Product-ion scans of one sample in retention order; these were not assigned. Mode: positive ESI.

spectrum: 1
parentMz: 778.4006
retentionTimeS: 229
peak_mz: [116.0689, 136.0735, 137.0764, 169.1308, 181.0940, 197.1246, 240.0926, 249.1548, 258.1031, 264.1288, 275.0971, 277.1496, 292.1233, 293.1259, 310.2067, 326.1648, 371.1848, 404.1370, 406.1889, 421.1632, 422.1651, 534.2444, 568.3237, 568.8250, 569.3262, 573.3019, 617.2793, 632.8437, 633.3452, 647.3270, 720.8729, 721.3732, 730.3630, 769.4189, 770.4200, 778.4045]
I: [10, 85, 9, 26, 51, 24, 7, 10, 24, 12, 20, 11, 100, 18, 9, 6, 7, 8, 8, 57, 13, 14, 26, 17, 6, 9, 10, 9, 7, 12, 9, 7, 12, 20, 9, 58]

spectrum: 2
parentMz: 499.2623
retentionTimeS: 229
peak_mz: [70.0657, 84.0804, 86.0953, 102.0534, 103.0521, 120.0791, 121.0833, 129.1001, 141.1001, 147.1104, 169.0941, 186.1201, 199.1040, 200.1355, 201.1199, 216.0945, 217.1286, 218.1320, 219.1445, 220.1467, 227.0986, 229.1509, 244.0871, 245.1194, 246.1245, 247.1385, 258.1392, 259.1446, 276.1509, 316.1596, 318.1752, 326.1642, 404.2346, 421.2430, 461.2625, 467.2494]
I: [18, 7, 8, 6, 4, 100, 8, 31, 14, 6, 14, 16, 15, 5, 4, 6, 25, 4, 36, 4, 21, 4, 4, 13, 4, 16, 8, 4, 8, 4, 4, 8, 4, 4, 6, 6]

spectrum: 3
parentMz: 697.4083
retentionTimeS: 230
peak_mz: [86.0959, 101.0699, 198.0834, 200.1353, 215.1095, 225.0935, 226.0778, 228.1293, 229.1498, 230.1530, 243.1036, 244.1063, 294.1389, 310.1805, 311.1648, 312.1676, 328.1909, 338.1749, 339.1599, 340.1617, 341.2113, 342.2310, 356.1851, 357.1880, 358.1898, 423.2617, 424.2469, 441.2725, 451.2563, 452.2446, 453.2415, 469.2666, 470.2697, 679.3984, 680.3957, 697.4090]
I: [7, 4, 6, 2, 4, 11, 10, 4, 33, 4, 72, 8, 3, 3, 19, 3, 13, 19, 21, 4, 3, 9, 100, 18, 2, 2, 5, 5, 12, 7, 2, 48, 12, 5, 2, 14]

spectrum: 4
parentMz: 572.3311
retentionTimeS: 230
peak_mz: [70.0657, 98.0589, 120.0788, 126.0528, 167.1146, 169.1302, 170.1335, 195.1090, 197.1244, 198.1274, 217.1288, 218.1319, 245.1232, 246.1263, 263.1331, 279.1643, 280.1677, 294.1749, 342.1735, 360.1835, 376.2148, 377.2180, 441.2397, 473.2654, 474.2683, 475.2710, 572.3314]
I: [10, 4, 8, 8, 2, 33, 4, 5, 31, 4, 18, 3, 17, 3, 2, 14, 2, 4, 6, 7, 33, 8, 2, 100, 29, 4, 13]

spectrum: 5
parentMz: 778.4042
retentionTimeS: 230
peak_mz: [86.0961, 132.0995, 136.0733, 169.1303, 181.0936, 197.1246, 240.0926, 242.1451, 245.1807, 249.1544, 250.1581, 258.1027, 275.0967, 277.1487, 278.1518, 292.1225, 293.1260, 353.1740, 355.2257, 371.1838, 373.2357, 406.1889, 421.1619, 423.2146, 484.2654, 502.2759, 506.2489, 534.2434, 535.2476, 568.3220, 568.8239, 619.3306, 647.3254, 648.3275, 769.4163, 778.4094]
I: [12, 13, 100, 20, 36, 22, 24, 13, 15, 76, 12, 66, 15, 76, 13, 75, 14, 19, 20, 44, 20, 47, 44, 24, 12, 12, 12, 66, 19, 19, 12, 19, 47, 20, 16, 71]

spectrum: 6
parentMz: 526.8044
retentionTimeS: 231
peak_mz: [70.0655, 86.0958, 112.0842, 127.0843, 143.1153, 155.0789, 169.1302, 171.1097, 183.1458, 197.1235, 226.1500, 229.1497, 230.1528, 240.1531, 254.1467, 268.1594, 313.6863, 314.1882, 325.2033, 336.1956, 339.2286, 342.1949, 353.2217, 376.2106, 382.2487, 393.2159, 398.7369, 399.2369, 404.7194, 410.2423, 413.2220, 441.7541, 442.2563, 467.2618, 523.3237, 524.3225]
I: [17, 17, 3, 5, 4, 12, 8, 6, 5, 3, 3, 100, 13, 6, 4, 2, 9, 3, 3, 5, 3, 5, 4, 5, 3, 5, 5, 2, 2, 7, 3, 8, 5, 3, 6, 3]

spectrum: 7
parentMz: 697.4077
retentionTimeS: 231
peak_mz: [86.0957, 101.0695, 198.0830, 200.1349, 215.1093, 225.0928, 226.0772, 228.1289, 229.1493, 230.1529, 243.1034, 244.1057, 294.1384, 310.1800, 311.1644, 312.1671, 328.1903, 329.1933, 338.1745, 339.1593, 340.1611, 341.2105, 342.2307, 356.1846, 357.1874, 358.1891, 423.2619, 424.2465, 441.2717, 451.2556, 452.2439, 453.2415, 469.2659, 470.2691, 679.3979, 697.4078]
I: [8, 4, 7, 3, 4, 11, 12, 4, 33, 4, 78, 9, 3, 3, 19, 3, 13, 2, 20, 22, 4, 3, 9, 100, 19, 2, 2, 5, 5, 12, 7, 2, 44, 11, 4, 12]

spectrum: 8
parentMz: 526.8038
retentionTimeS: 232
peak_mz: [70.0656, 86.0958, 112.0853, 127.0843, 143.1149, 155.0786, 169.1302, 171.1091, 183.1453, 217.1284, 226.1501, 229.1496, 230.1527, 240.1522, 254.1466, 268.1595, 313.6855, 314.1881, 325.2060, 327.6819, 336.1960, 339.2305, 342.1963, 353.2212, 376.2095, 382.2466, 393.2157, 398.7359, 399.2382, 410.2412, 413.2225, 441.7536, 442.2556, 467.2631, 523.3233, 524.3206]
I: [17, 14, 3, 4, 4, 10, 8, 5, 5, 3, 3, 100, 14, 5, 3, 3, 8, 3, 2, 3, 5, 3, 6, 3, 4, 2, 5, 5, 3, 7, 3, 7, 4, 3, 6, 3]

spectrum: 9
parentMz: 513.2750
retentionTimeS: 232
peak_mz: [70.0652, 72.0812, 84.0438, 86.0951, 101.0690, 120.0784, 126.0526, 148.0571, 167.1146, 171.1459, 172.1479, 181.0941, 195.1088, 199.1407, 209.0874, 214.1339, 217.1288, 218.1315, 227.0978, 233.1602, 245.1094, 246.1126, 314.1795, 342.1737, 343.1753, 355.1531, 358.2041, 359.2036, 375.2304, 427.2606, 428.2639, 455.2549, 456.2579, 472.2811, 473.2826, 486.2585]
I: [17, 11, 7, 5, 5, 28, 9, 4, 7, 37, 3, 5, 15, 10, 7, 5, 28, 4, 6, 5, 100, 14, 4, 42, 9, 5, 13, 4, 6, 18, 4, 35, 11, 19, 6, 7]

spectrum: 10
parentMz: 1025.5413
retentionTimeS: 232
peak_mz: [199.1403, 229.1497, 245.1094, 296.1911, 342.1733, 355.1529, 356.1385, 373.1639, 455.2552, 456.2574, 472.2804, 486.2578, 555.3162, 583.3107, 584.3132, 585.3154, 653.3869, 654.3892, 682.3765, 730.3624, 781.4427, 782.4457, 783.4475, 810.3887, 827.4108, 828.4136, 829.4158, 1025.5422]
I: [3, 2, 6, 2, 7, 4, 3, 6, 10, 3, 3, 3, 3, 33, 12, 2, 8, 3, 3, 3, 40, 20, 5, 2, 100, 46, 11, 61]

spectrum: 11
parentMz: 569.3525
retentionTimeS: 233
peak_mz: [70.0656, 86.0958, 98.0587, 120.0786, 126.0527, 141.0996, 155.1150, 167.1145, 169.1301, 183.1091, 183.1455, 195.1087, 197.1242, 200.1351, 201.1379, 211.1395, 217.1288, 228.1293, 229.1493, 230.1522, 245.1230, 263.1332, 279.1643, 282.1747, 294.1744, 323.2004, 341.2107, 342.1739, 342.2285, 360.1835, 376.2144, 377.2178, 441.2391, 473.2651, 474.2682]
I: [16, 7, 4, 8, 8, 3, 7, 2, 29, 7, 3, 5, 25, 100, 10, 3, 18, 60, 86, 11, 17, 2, 15, 3, 3, 2, 16, 6, 10, 7, 32, 4, 2, 94, 15]

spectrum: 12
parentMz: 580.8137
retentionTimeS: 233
peak_mz: [70.0656, 72.0812, 120.0788, 141.0996, 158.0893, 169.0939, 171.1457, 172.1488, 175.1155, 199.1047, 199.1400, 200.1432, 217.1288, 218.1320, 227.0977, 228.1005, 245.1228, 246.1262, 270.1752, 305.1539, 316.1586, 322.1800, 324.1725, 324.6738, 326.1635, 374.1624, 397.7049, 404.2199, 421.2459, 446.2307, 446.7317, 471.2120, 473.2285, 481.7482, 482.2500, 550.2856]
I: [11, 14, 16, 17, 4, 25, 100, 11, 18, 11, 88, 11, 52, 8, 29, 4, 25, 4, 13, 12, 6, 6, 24, 9, 20, 5, 7, 4, 14, 20, 12, 4, 5, 13, 8, 10]

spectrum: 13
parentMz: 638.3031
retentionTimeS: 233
peak_mz: [70.0660, 102.0529, 120.0785, 166.0832, 183.1085, 186.0831, 199.1043, 200.1055, 201.1188, 217.1288, 218.1329, 227.0976, 228.1013, 229.1127, 229.1488, 245.1230, 246.1266, 265.1488, 271.1711, 298.1711, 299.1672, 326.1635, 327.1656, 346.1665, 356.1519, 374.1626, 375.1662, 376.1743, 394.1888, 445.2348, 446.2365, 473.2282, 474.2321, 491.2388, 492.2404, 638.3034]
I: [13, 7, 24, 13, 4, 9, 29, 3, 15, 43, 5, 100, 13, 13, 10, 53, 9, 17, 3, 5, 7, 44, 7, 7, 7, 78, 20, 5, 5, 24, 5, 35, 9, 34, 9, 53]

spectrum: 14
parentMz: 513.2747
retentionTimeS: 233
peak_mz: [70.0664, 72.0805, 84.0442, 86.0956, 98.0592, 101.0689, 110.0687, 120.0791, 121.0822, 126.0536, 129.1002, 148.0593, 167.1152, 171.1456, 195.1100, 199.1055, 199.1398, 209.0862, 217.1286, 218.1338, 227.0975, 233.1603, 245.1096, 246.1138, 261.1530, 342.1744, 343.1765, 355.1505, 358.2049, 427.2626, 428.2673, 455.2555, 456.2572, 472.2843, 473.2810, 486.2586]
I: [19, 13, 8, 9, 4, 4, 4, 29, 4, 9, 4, 8, 6, 41, 13, 4, 13, 7, 27, 4, 5, 4, 100, 15, 4, 43, 10, 5, 19, 19, 6, 32, 15, 17, 7, 6]

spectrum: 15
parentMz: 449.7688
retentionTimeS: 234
peak_mz: [70.0659, 86.0957, 115.0855, 120.0786, 127.0841, 132.0996, 155.0785, 172.1056, 183.1457, 185.0991, 192.1293, 211.1409, 217.1287, 239.1446, 240.1510, 242.1184, 256.1712, 265.1607, 274.1496, 279.1558, 283.1813, 285.1972, 296.1649, 313.1914, 313.6857, 314.1886, 327.6836, 328.1878, 339.1703, 342.2320, 382.2468, 393.2158, 409.2568, 410.2436, 413.2211, 430.2458]
I: [56, 26, 9, 10, 13, 24, 21, 8, 49, 13, 12, 15, 16, 71, 25, 13, 33, 100, 15, 10, 12, 14, 23, 50, 44, 24, 25, 10, 15, 8, 11, 8, 12, 16, 14, 11]

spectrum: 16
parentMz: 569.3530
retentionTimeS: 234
peak_mz: [70.0656, 86.0960, 98.0589, 120.0788, 126.0526, 141.0995, 155.1151, 169.1302, 183.1092, 183.1454, 195.1090, 197.1244, 200.1352, 201.1382, 211.1401, 217.1288, 228.1294, 229.1496, 230.1528, 245.1232, 279.1643, 282.1751, 294.1746, 323.2007, 341.2109, 342.1744, 342.2290, 360.1837, 376.2148, 377.2177, 473.2656, 474.2685]
I: [12, 8, 2, 5, 5, 4, 7, 17, 8, 2, 3, 14, 100, 10, 2, 11, 55, 80, 10, 10, 9, 3, 2, 2, 13, 4, 8, 5, 19, 3, 53, 9]

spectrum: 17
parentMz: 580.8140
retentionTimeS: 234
peak_mz: [70.0656, 72.0813, 120.0790, 141.0997, 158.0897, 169.0941, 171.1130, 171.1459, 172.1488, 175.1159, 199.1048, 199.1402, 200.1432, 217.1291, 218.1317, 227.0974, 228.1001, 245.1233, 246.1262, 270.1755, 305.1542, 316.1591, 322.1802, 324.1728, 324.6742, 326.1641, 374.1627, 397.7053, 421.2466, 422.2490, 446.2306, 446.7318, 473.2273, 481.7485, 482.2501, 550.2858]
I: [13, 17, 18, 16, 4, 24, 3, 100, 11, 18, 11, 84, 11, 54, 7, 34, 4, 24, 4, 12, 12, 6, 7, 23, 9, 20, 5, 6, 14, 3, 18, 10, 4, 11, 7, 10]

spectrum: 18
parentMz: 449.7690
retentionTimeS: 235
peak_mz: [70.0657, 86.0958, 115.0848, 120.0789, 127.0843, 132.0998, 155.0788, 172.1055, 183.1455, 185.0993, 192.1294, 197.0993, 197.1242, 211.1404, 217.1287, 239.1452, 240.1516, 242.1196, 256.1713, 265.1607, 274.1489, 279.1537, 283.1809, 285.1971, 296.1653, 313.1914, 313.6862, 314.1889, 327.6827, 328.1861, 339.1696, 382.2479, 409.2574, 410.2434, 413.2198, 430.2460]
I: [70, 24, 9, 13, 15, 27, 25, 8, 58, 15, 18, 10, 9, 13, 21, 83, 34, 18, 39, 100, 17, 11, 13, 17, 28, 57, 49, 28, 25, 11, 17, 13, 15, 21, 17, 12]

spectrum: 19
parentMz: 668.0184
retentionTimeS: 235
peak_mz: [70.0655, 72.0812, 86.0960, 110.0695, 119.0796, 120.0790, 129.1001, 169.0942, 169.1300, 171.1455, 197.1247, 199.1037, 199.1399, 217.1293, 226.1500, 227.0977, 230.1087, 231.1170, 245.1239, 266.1546, 284.1649, 296.1901, 298.1695, 325.2166, 331.1543, 340.1791, 342.1740, 397.2350, 455.2551, 486.2594, 509.3071, 527.2711, 583.3120, 584.3134, 608.3276, 626.3367]
I: [34, 30, 25, 30, 18, 31, 78, 17, 34, 58, 62, 39, 48, 68, 100, 60, 64, 27, 57, 26, 75, 43, 24, 24, 40, 20, 29, 22, 30, 18, 62, 24, 61, 18, 21, 34]

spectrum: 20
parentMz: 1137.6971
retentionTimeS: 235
peak_mz: [86.0962, 169.1308, 197.1245, 198.1292, 200.1350, 228.1298, 229.1494, 230.1533, 263.1323, 294.1764, 313.2174, 341.2107, 342.2266, 343.2332, 376.2133, 426.1879, 441.2359, 473.2655, 474.2690, 545.2205, 569.3528, 570.3560, 571.3545, 572.3312, 573.2812, 573.3332, 574.3325, 638.3424, 898.5283]
I: [2, 8, 15, 2, 4, 30, 79, 9, 4, 2, 4, 50, 22, 4, 11, 2, 3, 33, 5, 5, 47, 13, 3, 100, 2, 21, 3, 3, 3]

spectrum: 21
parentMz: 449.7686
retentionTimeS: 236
peak_mz: [70.0655, 86.0957, 115.0849, 120.0787, 127.0844, 132.0993, 155.0785, 172.1055, 183.1452, 185.0994, 192.1293, 197.1000, 197.1237, 211.1401, 217.1283, 239.1448, 240.1513, 242.1194, 256.1711, 265.1606, 274.1486, 279.1528, 283.1815, 285.1966, 296.1647, 313.1910, 313.6858, 314.1895, 327.6827, 328.1865, 339.1697, 382.2469, 409.2569, 410.2427, 413.2189, 430.2459]
I: [82, 27, 10, 16, 16, 27, 26, 9, 62, 15, 17, 10, 10, 14, 26, 89, 34, 20, 42, 100, 17, 10, 13, 19, 29, 64, 44, 29, 22, 11, 18, 12, 16, 22, 17, 14]

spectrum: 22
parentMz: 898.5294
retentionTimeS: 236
peak_mz: [136.0726, 185.1605, 211.1405, 213.1542, 239.1441, 256.1709, 263.1331, 264.1359, 296.1655, 313.1919, 342.1734, 342.2311, 376.2132, 426.1933, 427.1944, 455.2539, 512.2835, 540.2830, 583.3099, 584.3130, 601.3201, 638.3387, 639.3446, 653.3875, 654.3871, 682.3732, 698.3704, 699.3744, 700.3754, 781.4421, 782.4438, 783.4467, 785.4494, 786.4517, 896.5034, 898.5295]
I: [1, 1, 1, 1, 2, 1, 9, 2, 1, 1, 2, 2, 1, 4, 1, 2, 1, 1, 4, 2, 1, 2, 1, 2, 1, 1, 19, 8, 2, 4, 2, 1, 2, 1, 5, 100]

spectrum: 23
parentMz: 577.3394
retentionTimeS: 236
peak_mz: [70.0656, 72.0810, 86.0959, 127.0843, 155.0785, 169.1300, 183.1451, 185.1609, 186.1639, 213.1551, 214.1566, 217.1284, 226.1496, 229.1495, 230.1526, 254.1447, 270.1749, 313.6856, 336.1949, 342.1955, 376.2109, 393.2153, 404.7174, 410.2410, 413.2208, 441.7534, 442.2552, 450.2353, 467.2611, 470.2627, 470.7651, 526.8049]
I: [12, 10, 17, 5, 12, 5, 4, 64, 8, 21, 2, 3, 3, 100, 13, 4, 6, 3, 4, 4, 3, 6, 4, 9, 3, 5, 2, 2, 4, 5, 2, 3]

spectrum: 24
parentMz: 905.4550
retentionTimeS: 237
peak_mz: [120.0784, 169.0934, 217.1287, 219.1442, 245.1078, 246.1109, 247.1381, 248.1414, 268.1599, 316.1569, 318.1714, 346.2044, 347.2072, 360.1835, 387.2311, 389.2451, 392.1731, 415.2248, 417.2389, 418.2426, 489.2223, 490.2249, 491.2314, 514.2907, 519.2850, 560.2587, 561.2609, 594.3127, 595.3136, 633.3616, 659.3227, 660.3244, 661.3524, 662.3573, 901.5353, 905.4561]
I: [5, 4, 8, 9, 100, 13, 25, 4, 2, 7, 4, 26, 5, 2, 3, 3, 11, 5, 19, 5, 65, 17, 3, 8, 3, 21, 8, 8, 4, 3, 4, 6, 14, 6, 7, 31]

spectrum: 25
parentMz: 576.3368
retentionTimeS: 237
peak_mz: [70.0656, 72.0810, 86.0957, 112.0849, 127.0843, 155.0783, 169.1297, 183.1454, 185.1607, 186.1638, 197.1237, 213.1549, 214.1565, 217.1286, 226.1497, 229.1493, 230.1523, 254.1447, 270.1746, 313.6851, 336.1946, 342.1948, 376.2110, 393.2151, 404.7172, 410.2408, 413.2198, 441.7531, 442.2538, 450.2343, 467.2617, 470.2630, 474.2672]
I: [14, 12, 20, 3, 6, 14, 6, 4, 63, 8, 3, 20, 3, 3, 4, 100, 14, 4, 5, 3, 4, 4, 4, 6, 3, 9, 3, 4, 3, 3, 4, 4, 5]

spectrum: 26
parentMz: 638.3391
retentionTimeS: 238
peak_mz: [70.0656, 86.0956, 136.0730, 137.0763, 185.1609, 186.1635, 213.1550, 214.1585, 233.1231, 261.1172, 263.1329, 264.1358, 376.2143, 426.1921, 427.1953]
I: [5, 3, 24, 2, 21, 2, 21, 3, 5, 6, 100, 17, 3, 20, 5]

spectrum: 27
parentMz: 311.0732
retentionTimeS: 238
peak_mz: [92.0484, 93.0535, 108.0425, 109.0450, 110.0579, 125.0563, 127.0481, 141.0504, 154.0580, 155.0652, 156.0081, 156.0737, 157.0114, 157.0762, 173.0548, 218.0181, 230.0745, 245.0971, 311.0730]
I: [24, 2, 40, 3, 3, 3, 4, 4, 13, 10, 44, 100, 3, 7, 8, 8, 5, 13, 18]

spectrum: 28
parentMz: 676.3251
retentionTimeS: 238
peak_mz: [70.0656, 104.0513, 120.0785, 129.0999, 136.0729, 166.0830, 169.1300, 181.0932, 197.1240, 201.1010, 209.0873, 213.1185, 217.1285, 226.1499, 227.1523, 229.0955, 245.1228, 263.1329, 264.1360, 326.1635, 358.1501, 371.1989, 373.2148, 374.1621, 376.1599, 377.1628, 389.2085, 392.1729, 417.2083, 489.2224, 536.2731, 585.3240, 588.2892, 601.3017, 633.3231, 676.3256]
I: [11, 10, 10, 5, 3, 10, 5, 7, 4, 7, 7, 4, 12, 21, 3, 8, 8, 100, 16, 7, 3, 3, 3, 3, 15, 3, 8, 3, 3, 3, 3, 3, 4, 3, 4, 8]

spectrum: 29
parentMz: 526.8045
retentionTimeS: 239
peak_mz: [70.0656, 86.0958, 127.0845, 132.0995, 155.0785, 183.1454, 184.1481, 211.1395, 229.1285, 240.1533, 245.1807, 254.1472, 283.1623, 313.6858, 317.1879, 331.1860, 342.1960, 342.2264, 342.6974, 356.1924, 356.6939, 382.2473, 390.7207, 391.2225, 393.2152, 404.7183, 405.2197, 405.7206, 410.2415, 411.2439, 427.2669, 439.2669, 447.2615, 467.2619, 468.2643, 507.2921]
I: [76, 18, 36, 16, 65, 100, 11, 34, 12, 18, 14, 17, 11, 22, 13, 18, 78, 22, 32, 24, 10, 14, 68, 34, 14, 90, 48, 12, 48, 11, 10, 15, 14, 39, 9, 9]

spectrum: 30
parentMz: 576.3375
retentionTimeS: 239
peak_mz: [70.0655, 72.0811, 86.0960, 112.0850, 127.0847, 155.0786, 169.1302, 183.1456, 185.1611, 186.1643, 197.1235, 213.1553, 214.1569, 217.1286, 226.1504, 229.1497, 230.1526, 245.1230, 254.1460, 270.1755, 313.6855, 336.1958, 342.1954, 376.2119, 377.2184, 393.2156, 404.7186, 410.2415, 413.2216, 441.7542, 467.2627, 470.2647, 474.2671]
I: [13, 12, 19, 3, 5, 13, 7, 4, 62, 7, 3, 20, 3, 3, 4, 100, 14, 3, 4, 5, 3, 4, 4, 4, 3, 6, 3, 9, 3, 4, 4, 4, 6]

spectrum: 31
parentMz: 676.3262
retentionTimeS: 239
peak_mz: [70.0656, 104.0515, 120.0786, 129.0998, 136.0732, 166.0830, 169.1302, 181.0934, 197.1241, 201.1013, 209.0877, 213.1187, 217.1287, 226.1500, 227.1526, 229.0957, 245.1230, 263.1332, 264.1362, 326.1631, 358.1506, 371.1987, 373.2151, 374.1625, 376.1605, 377.1635, 389.2094, 392.1726, 431.2103, 489.2231, 536.2745, 585.3261, 588.2888, 601.3030, 633.3248, 676.3262]
I: [11, 10, 10, 5, 3, 11, 5, 8, 4, 8, 7, 4, 12, 21, 3, 8, 8, 100, 16, 8, 3, 3, 3, 4, 15, 3, 8, 3, 3, 3, 3, 3, 4, 3, 4, 8]

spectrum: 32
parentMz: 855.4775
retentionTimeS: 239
peak_mz: [169.1302, 197.1241, 199.1031, 263.1330, 264.1357, 296.1902, 298.1693, 299.1721, 360.1835, 361.1863, 362.1890, 369.2408, 395.2559, 397.2354, 398.2382, 459.2494, 468.3069, 478.2914, 496.3015, 497.3044, 593.3516, 855.4777]
I: [2, 5, 3, 13, 2, 6, 16, 3, 100, 23, 3, 5, 4, 35, 8, 6, 7, 5, 42, 12, 4, 29]

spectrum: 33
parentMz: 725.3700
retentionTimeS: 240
peak_mz: [70.0656, 72.0812, 136.0733, 173.1251, 201.1192, 202.1222, 233.1233, 235.1389, 255.1647, 261.1176, 263.1333, 264.1364, 300.1852, 301.1882, 426.1928, 427.1959, 435.2503, 463.2446, 464.2478, 725.3699]
I: [3, 2, 9, 15, 56, 6, 3, 4, 4, 5, 100, 17, 58, 9, 25, 7, 5, 11, 3, 3]

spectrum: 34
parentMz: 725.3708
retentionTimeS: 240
peak_mz: [70.0657, 72.0813, 136.0735, 173.1253, 201.1194, 202.1223, 233.1239, 235.1391, 255.1652, 261.1182, 263.1336, 264.1369, 300.1854, 301.1887, 426.1931, 427.1964, 435.2508, 463.2455, 464.2486, 725.3715]
I: [4, 3, 10, 17, 60, 6, 4, 5, 4, 5, 100, 17, 56, 9, 23, 6, 4, 9, 2, 2]

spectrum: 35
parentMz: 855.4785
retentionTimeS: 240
peak_mz: [197.1246, 199.1039, 230.1090, 263.1334, 296.1908, 298.1699, 299.1730, 360.1841, 361.1871, 362.1897, 369.2420, 395.2566, 397.2361, 398.2393, 459.2501, 468.3078, 478.2918, 496.3023, 497.3054, 593.3524, 855.4789]
I: [5, 3, 4, 12, 6, 16, 3, 100, 23, 3, 5, 4, 35, 8, 6, 7, 5, 41, 12, 4, 28]

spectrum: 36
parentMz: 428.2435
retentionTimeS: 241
peak_mz: [70.0658, 72.0807, 120.0786, 126.0523, 153.0999, 155.0795, 169.1301, 170.1341, 171.1094, 171.1455, 181.0939, 197.1243, 198.1269, 199.1037, 199.1387, 200.1067, 236.1344, 252.1677, 263.1335, 264.1364, 270.1751, 279.1641, 280.1600, 296.1906, 297.1923, 298.1700, 299.1731, 300.1811, 360.1837, 367.2621, 369.2422, 370.2455, 379.2264, 395.2565, 397.2361, 398.2371]
I: [41, 12, 4, 3, 4, 4, 35, 4, 39, 9, 8, 53, 6, 61, 6, 7, 6, 3, 54, 9, 5, 7, 19, 39, 7, 100, 17, 4, 14, 6, 19, 4, 8, 11, 68, 15]

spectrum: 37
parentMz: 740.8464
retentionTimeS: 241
peak_mz: [70.0658, 120.0790, 129.1000, 166.0831, 167.0792, 181.0936, 185.0883, 197.1245, 209.0878, 217.1291, 218.1320, 226.1506, 227.1536, 233.0905, 234.0927, 245.1236, 261.0850, 263.1335, 264.1364, 326.1637, 358.1357, 374.1631, 389.2091, 392.1739, 470.2664, 479.7466, 489.2246, 585.3262, 588.2906, 610.8087, 611.3113, 611.8123, 633.3256, 634.3270, 714.3661, 715.3687]
I: [9, 3, 5, 10, 6, 3, 13, 3, 6, 22, 3, 22, 3, 23, 3, 13, 11, 100, 17, 6, 3, 4, 7, 4, 3, 3, 3, 3, 5, 10, 8, 3, 7, 3, 12, 6]

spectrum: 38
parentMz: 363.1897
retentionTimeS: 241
peak_mz: [70.0654, 72.0813, 86.0947, 91.0522, 119.0488, 120.0789, 121.0823, 128.1030, 136.0735, 137.0776, 140.0339, 143.0898, 166.0840, 167.0814, 173.1257, 174.1286, 175.1154, 185.0916, 201.1200, 202.1017, 202.1209, 226.1170, 235.1398, 253.1599, 263.1343, 300.1870, 305.1553]
I: [13, 7, 13, 3, 3, 40, 4, 5, 49, 7, 3, 3, 7, 3, 100, 6, 4, 3, 49, 4, 5, 2, 4, 4, 7, 7, 4]

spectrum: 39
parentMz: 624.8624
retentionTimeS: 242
peak_mz: [70.0657, 86.0957, 155.0787, 169.1302, 170.1331, 185.1612, 197.1244, 198.1274, 219.1086, 229.1498, 230.1527, 254.1448, 310.2052, 311.2064, 332.1890, 336.1961, 339.2310, 367.2256, 368.2262, 393.2153, 410.2413, 510.7916, 523.3218, 526.8045, 539.9927, 622.0142, 623.0173, 624.8633]
I: [15, 4, 6, 100, 11, 3, 64, 7, 4, 44, 6, 3, 9, 2, 2, 3, 2, 6, 2, 4, 4, 3, 3, 2, 5, 54, 9, 25]

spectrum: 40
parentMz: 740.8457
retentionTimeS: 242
peak_mz: [70.0657, 120.0786, 129.1002, 166.0830, 167.0792, 169.1301, 181.0935, 185.0879, 197.1245, 209.0875, 217.1288, 218.1319, 226.1504, 233.0907, 245.1231, 261.0845, 263.1332, 264.1363, 326.1632, 340.1251, 358.1360, 374.1632, 389.2099, 392.1729, 470.2648, 473.2650, 479.7437, 489.2255, 585.3271, 588.2907, 610.8084, 611.3101, 633.3239, 634.3275, 714.3658, 715.3688]
I: [10, 4, 5, 10, 7, 3, 4, 12, 3, 7, 23, 4, 22, 24, 13, 11, 100, 16, 7, 3, 4, 4, 7, 4, 3, 3, 3, 3, 3, 4, 8, 7, 6, 2, 12, 5]

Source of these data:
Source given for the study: food metagenome
Acquired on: maXis
Preparation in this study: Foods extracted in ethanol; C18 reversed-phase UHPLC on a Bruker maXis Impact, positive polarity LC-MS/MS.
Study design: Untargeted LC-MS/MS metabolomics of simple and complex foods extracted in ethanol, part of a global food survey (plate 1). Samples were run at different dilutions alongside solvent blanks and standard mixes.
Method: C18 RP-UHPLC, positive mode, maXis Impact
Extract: ethanol
Dose: 1x dilution
Material: food
Project: FOOD Project - Plate 1
Accession: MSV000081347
